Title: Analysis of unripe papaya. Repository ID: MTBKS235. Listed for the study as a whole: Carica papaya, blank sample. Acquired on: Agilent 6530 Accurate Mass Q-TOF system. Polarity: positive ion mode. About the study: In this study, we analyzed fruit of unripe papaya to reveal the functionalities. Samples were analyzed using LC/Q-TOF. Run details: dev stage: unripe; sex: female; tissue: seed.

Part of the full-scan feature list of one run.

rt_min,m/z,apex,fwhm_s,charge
0.07,182.978,2.2e3,3,-
0.17,99.925,1.2e3,1,-
0.18,182.974,2.2e3,6,-
0.31,182.975,1.9e3,3,-
0.35,182.974,1.8e3,1,-
0.36,128.950,1.2e3,8,-
0.39,182.977,2.0e3,5,-
0.40,114.982,1.1e3,8,-
0.42,144.981,1.2e3,24,-
0.44,153.031,1.1e3,20,-
0.47,154.965,1.6e3,18,-
0.48,151.949,1.9e3,46,-
0.51,214.911,1.2e3,14,-
0.57,129.020,1.2e3,9,-
0.57,198.938,1.3e3,14,-
0.59,128.950,1.4e3,5,-
0.59,182.977,2.2e3,3,-
0.61,128.023,1.5e3,34,-
0.62,214.911,1.2e3,7,-
0.67,88.932,1.2e3,16,-
0.70,214.911,1.4e3,11,-
0.71,198.938,1.2e3,18,-
0.72,153.948,1.4e3,20,-
0.74,182.975,2.2e3,5,-
0.74,142.959,1.3e3,10,-
0.76,182.977,1.9e3,1,-
0.76,139.964,1.3e3,18,-
0.80,153.951,1.2e3,7,-
0.80,182.971,1.7e3,2,-
0.81,182.975,2.0e3,6,-
0.83,128.951,1.3e3,15,-
0.83,255.935,1.9e3,5,-
0.86,129.020,1.3e3,18,-
0.88,182.978,2.2e3,3,-
0.88,143.000,3.0e3,41,-
0.91,255.937,2.0e3,9,-
0.92,214.910,1.1e3,5,-
0.93,175.975,1.4e3,13,-
0.95,142.963,1.2e3,2,-
1.00,182.979,2.0e3,2,-
1.01,140.954,1.8e3,9,-
1.01,255.940,1.4e3,6,-
1.02,214.913,1.2e3,6,-
1.04,128.952,1.3e3,5,-
1.05,182.974,1.9e3,4,-
1.10,140.953,1.5e3,11,-
1.12,255.936,1.2e3,5,-
1.12,112.955,1.1e3,8,-
1.12,182.973,1.7e3,5,-
1.12,128.023,1.2e3,7,-
1.15,128.949,1.3e3,2,-
1.17,128.952,1.3e3,2,-
1.20,186.955,1.1e3,7,-
1.21,182.974,2.0e3,8,-
1.22,149.951,2.9e3,37,-
1.33,255.935,1.2e3,7,-
1.34,153.948,1.2e3,8,-
1.34,283.260,1.3e3,4,-
1.45,182.974,1.4e3,2,-
1.45,175.974,1.2e3,14,-
1.46,128.950,1.5e3,26,-
1.46,255.937,1.3e3,5,-
1.47,130.964,2.2e3,36,-
1.49,182.976,1.7e3,4,-
1.49,186.956,1.2e3,6,-
1.51,158.001,2.9e3,39,-
1.51,153.948,1.4e3,5,-
1.52,140.952,1.8e3,17,-
1.56,140.954,1.8e3,2,-
1.60,130.018,1.5e3,4,-
1.61,300.044,1.6e3,3,-
1.61,230.886,1.5e3,3,-
1.61,88.951,2.2e3,6,-
1.61,130.021,1.8e3,2,-
1.61,458.854,1.9e3,6,1
1.61,524.897,1.9e3,5,-
1.61,670.841,1.4e3,6,-
1.62,337.961,3.1e3,6,-
1.62,412.922,3.0e3,3,-
1.62,270.025,2.7e3,5,-
1.62,543.873,1.8e3,5,-
1.62,86.991,1.3e3,8,-
1.62,108.961,3.5e3,6,-
1.62,444.874,2.2e3,6,-
1.62,401.901,2.0e3,6,-
1.62,443.959,1.8e3,5,-
1.62,300.907,1.6e3,2,-
1.62,672.833,1.3e3,6,-
1.62,146.994,1.3e3,4,-
1.62,582.885,1.1e3,4,-
1.63,542.875,2.8e3,5,-
1.63,642.866,2.7e3,5,-
1.63,338.917,1.9e3,4,-
1.63,301.045,1.9e3,3,-
1.63,525.899,1.8e3,5,-
1.63,286.921,1.7e3,4,-
1.63,470.904,1.4e3,3,-
1.63,187.063,3.1e3,7,-
1.63,258.978,2.9e3,7,-
1.63,656.854,2.8e3,5,-
1.63,222.939,2.7e3,6,-
1.63,354.958,2.2e3,2,-
1.63,339.960,1.8e3,5,-
1.63,468.900,1.7e3,3,-
1.63,484.884,1.7e3,2,-
1.63,584.881,1.7e3,5,-
1.63,628.860,1.6e3,4,-
1.63,499.901,1.6e3,5,-
1.63,154.964,1.4e3,11,-
1.63,583.883,1.4e3,6,-
1.63,285.926,1.3e3,5,-
1.63,439.926,1.3e3,2,-
1.63,371.952,1.2e3,2,-
1.63,629.863,1.2e3,3,-
1.63,500.894,1.2e3,5,-
1.63,140.914,1.1e3,8,-
1.63,425.949,3.6e3,5,-
1.63,257.978,3.4e3,2,-
1.63,412.919,3.3e3,6,-
1.63,243.999,3.2e3,6,-
1.63,370.956,3.1e3,6,-
1.63,386.924,3.1e3,5,-
1.63,654.854,2.8e3,4,-
1.63,514.881,2.7e3,5,1
1.63,424.952,2.7e3,5,-
1.63,641.875,2.5e3,5,-
1.63,229.000,2.0e3,3,-
1.63,285.026,1.8e3,5,-
1.63,497.906,1.7e3,5,-
1.63,430.886,1.5e3,3,-
1.63,599.863,1.5e3,5,2
1.63,356.930,1.4e3,2,-
1.63,416.877,1.4e3,4,-
1.63,626.862,1.4e3,5,-
1.63,469.903,1.4e3,4,-
1.63,530.860,1.3e3,5,-
1.63,450.899,1.3e3,5,-
1.63,671.840,1.3e3,5,-
1.63,585.882,1.3e3,4,-
1.63,486.888,1.2e3,4,-
1.64,427.906,3.7e3,6,-
1.64,512.883,3.5e3,5,-
1.64,201.040,3.3e3,7,-
1.64,639.877,3.1e3,5,-
1.64,414.887,2.9e3,6,-
1.64,129.978,2.7e3,7,-
1.64,441.964,2.7e3,5,-
1.64,513.885,2.5e3,5,-
1.64,528.871,2.4e3,6,-
1.64,140.965,2.3e3,5,-
1.64,526.896,2.2e3,5,-
1.64,202.932,1.7e3,4,-
1.64,355.955,1.6e3,5,-
1.64,658.849,1.6e3,5,1
1.64,298.003,1.5e3,4,-
1.64,372.949,1.3e3,6,-
1.64,627.864,1.3e3,5,-
1.64,612.881,1.2e3,5,-
1.64,540.877,3.5e3,5,-
1.64,353.942,3.4e3,6,-
1.64,411.921,3.0e3,6,-
1.64,336.919,2.8e3,5,-
1.64,443.876,2.8e3,5,-
1.64,496.905,2.2e3,5,-
1.64,413.911,2.0e3,2,-
1.64,244.995,1.7e3,2,-
1.64,598.864,1.7e3,5,-
1.64,466.874,1.6e3,4,-
1.64,415.882,1.6e3,5,-
1.64,309.971,1.6e3,5,-
1.64,328.980,1.5e3,2,-
1.64,300.904,1.5e3,2,-
1.64,527.891,1.5e3,5,-
1.64,286.925,1.3e3,3,-
1.64,572.843,1.2e3,4,-
1.64,544.868,1.2e3,5,-
1.65,556.859,3.6e3,5,1
1.65,298.939,3.1e3,6,-
1.65,156.048,3.1e3,6,-
1.65,541.877,2.5e3,5,-
1.65,498.902,2.2e3,6,-
1.65,271.946,2.2e3,3,-
1.65,484.889,1.8e3,5,-
1.65,643.862,1.8e3,4,-
1.65,139.971,1.6e3,6,-
1.65,352.894,1.4e3,4,-
1.65,216.915,1.3e3,6,-
1.65,470.908,1.3e3,4,-
1.65,714.846,1.2e3,3,-
1.65,644.854,1.2e3,4,-
1.65,271.026,1.2e3,6,-
1.65,297.941,3.5e3,6,-
1.65,655.857,2.2e3,5,-
1.65,301.040,1.8e3,4,-
1.65,657.853,1.8e3,5,-
1.65,600.862,1.6e3,4,-
1.65,371.957,1.5e3,5,-
1.65,456.937,1.5e3,5,-
1.65,299.935,1.5e3,3,-
1.65,529.870,1.3e3,4,-
